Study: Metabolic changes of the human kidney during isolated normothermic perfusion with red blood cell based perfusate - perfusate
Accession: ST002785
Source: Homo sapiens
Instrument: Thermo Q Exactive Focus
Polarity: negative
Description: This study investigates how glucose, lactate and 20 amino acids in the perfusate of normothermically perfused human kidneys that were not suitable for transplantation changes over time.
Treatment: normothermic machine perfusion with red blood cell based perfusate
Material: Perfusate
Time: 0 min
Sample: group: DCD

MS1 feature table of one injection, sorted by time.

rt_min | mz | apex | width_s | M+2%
4.81 | 152.939 | 3.0e4 | 45 | -
4.82 | 357.937 | 3.3e4 | 61 | -
4.83 | 89.002 | 4.7e4 | 6 | -
4.86 | 166.054 | 1.8e5 | 67 | -
4.86 | 248.080 | 4.3e4 | 2 | -
4.86 | 105.019 | 3.6e4 | 3 | -
4.86 | 147.005 | 4.2e4 | 217 | -
4.87 | 176.984 | 3.8e4 | 47 | -
4.91 | 140.986 | 6.2e4 | 67 | -
4.91 | 105.019 | 3.7e4 | 4 | -
4.93 | 89.046 | 6.4e4 | 6 | -
4.96 | 105.019 | 3.4e4 | 2 | -
4.97 | 201.057 | 3.8e4 | 34 | -
5.00 | 221.104 | 2.0e5 | 274 | -
5.00 | 89.046 | 4.8e4 | 2 | -
5.01 | 235.120 | 6.2e4 | 225 | -
5.01 | 105.019 | 4.4e4 | 4 | -
5.02 | 115.040 | 1.2e5 | 58 | -
5.03 | 89.047 | 7.8e4 | 4 | -
5.09 | 151.043 | 2.9e4 | 35 | -
5.12 | 201.906 | 6.2e4 | 176 | -
5.12 | 147.066 | 1.3e5 | 72 | -
5.12 | 89.002 | 1.2e5 | 3 | -
5.13 | 89.047 | 9.8e4 | 3 | -
5.13 | 192.911 | 5.3e4 | 184 | -
5.14 | 89.001 | 1.1e5 | 8 | -
5.15 | 333.131 | 3.7e4 | 73 | -
5.17 | 195.906 | 1.6e5 | 181 | -
5.18 | 89.046 | 1.6e5 | 3 | -
5.18 | 183.934 | 7.5e4 | 151 | -
5.18 | 89.003 | 5.2e4 | 3 | -
5.21 | 89.048 | 1.2e5 | 2 | -
5.21 | 186.973 | 3.3e4 | 4 | -
5.22 | 196.903 | 4.5e4 | 57 | -
5.22 | 285.271 | 3.2e4 | 32 | -
5.25 | 89.046 | 1.5e5 | 3 | -
5.25 | 89.002 | 2.0e5 | 8 | -
5.26 | 216.854 | 1.2e5 | 109 | -
5.26 | 145.050 | 4.6e4 | 75 | -
5.27 | 89.047 | 2.1e5 | 4 | -
5.27 | 92.034 | 4.7e4 | 3 | -
5.27 | 140.009 | 3.7e4 | 32 | -
5.27 | 132.035 | 3.3e4 | 22 | -
5.28 | 89.047 | 2.0e5 | 1 | -
5.28 | 89.003 | 1.7e5 | 2 | -
5.28 | 92.034 | 4.4e4 | 4 | -
5.29 | 89.007 | 4.9e4 | 3 | -
5.31 | 89.002 | 2.4e5 | 3 | -
5.32 | 148.096 | 1.2e5 | 258 | -
5.34 | 215.138 | 6.7e4 | 45 | -
5.34 | 89.042 | 5.1e4 | 3 | -
5.35 | 89.006 | 3.8e4 | 4 | -
5.35 | 92.034 | 4.2e4 | 2 | -
5.35 | 118.927 | 3.9e4 | 5 | -
5.36 | 241.030 | 3.4e4 | 77 | -
5.39 | 133.031 | 8.4e4 | 92 | -
5.39 | 71.014 | 5.2e4 | 17 | -
5.39 | 209.129 | 3.9e4 | 3 | -
5.39 | 160.954 | 9.3e4 | 266 | -
5.39 | 146.025 | 6.0e4 | 241 | -
5.39 | 191.107 | 4.2e4 | 158 | -
5.39 | 150.002 | 3.3e4 | 7 | -
5.39 | 213.950 | 3.0e4 | 18 | -
5.40 | 129.017 | 1.0e5 | 109 | -
5.40 | 373.963 | 3.6e4 | 28 | -
5.40 | 255.994 | 3.5e4 | 27 | -
5.40 | 289.986 | 4.2e4 | 7 | -
5.41 | 125.001 | 1.2e5 | 16 | -
5.41 | 162.957 | 3.6e4 | 18 | -
5.41 | 404.014 | 3.3e4 | 3 | -
5.41 | 92.034 | 5.2e4 | 6 | -
5.41 | 131.061 | 5.0e4 | 100 | -
5.41 | 267.233 | 3.0e4 | 124 | -
5.42 | 287.990 | 8.6e4 | 30 | -
5.42 | 89.042 | 4.6e4 | 3 | -
5.42 | 215.074 | 3.4e4 | 4 | -
5.43 | 139.016 | 3.2e4 | 163 | -
5.45 | 167.837 | 1.4e5 | 27 | -
5.45 | 212.008 | 5.2e4 | 28 | -
5.46 | 164.091 | 5.7e4 | 109 | -
5.46 | 217.854 | 4.4e4 | 5 | -
5.46 | 194.994 | 4.2e4 | 35 | -
5.46 | 254.221 | 3.8e4 | 7 | -
5.46 | 158.046 | 3.1e4 | 43 | -
5.47 | 71.014 | 5.9e4 | 8 | -
5.48 | 180.078 | 6.4e4 | 209 | -
5.48 | 206.994 | 3.1e4 | 4 | -
5.48 | 125.001 | 1.3e5 | 32 | -
5.48 | 92.034 | 4.5e4 | 2 | -
5.49 | 161.072 | 4.9e4 | 187 | -
5.50 | 214.946 | 8.8e4 | 33 | -
5.50 | 134.031 | 6.0e4 | 37 | -
5.50 | 118.926 | 3.9e4 | 2 | -
5.51 | 270.975 | 7.2e4 | 31 | -
5.51 | 346.944 | 4.0e4 | 8 | -
5.51 | 134.080 | 3.8e4 | 130 | -
5.51 | 213.004 | 1.2e5 | 54 | -
5.51 | 271.092 | 3.0e4 | 8 | -
5.52 | 89.003 | 2.7e5 | 2 | -
5.52 | 89.042 | 6.4e4 | 7 | -
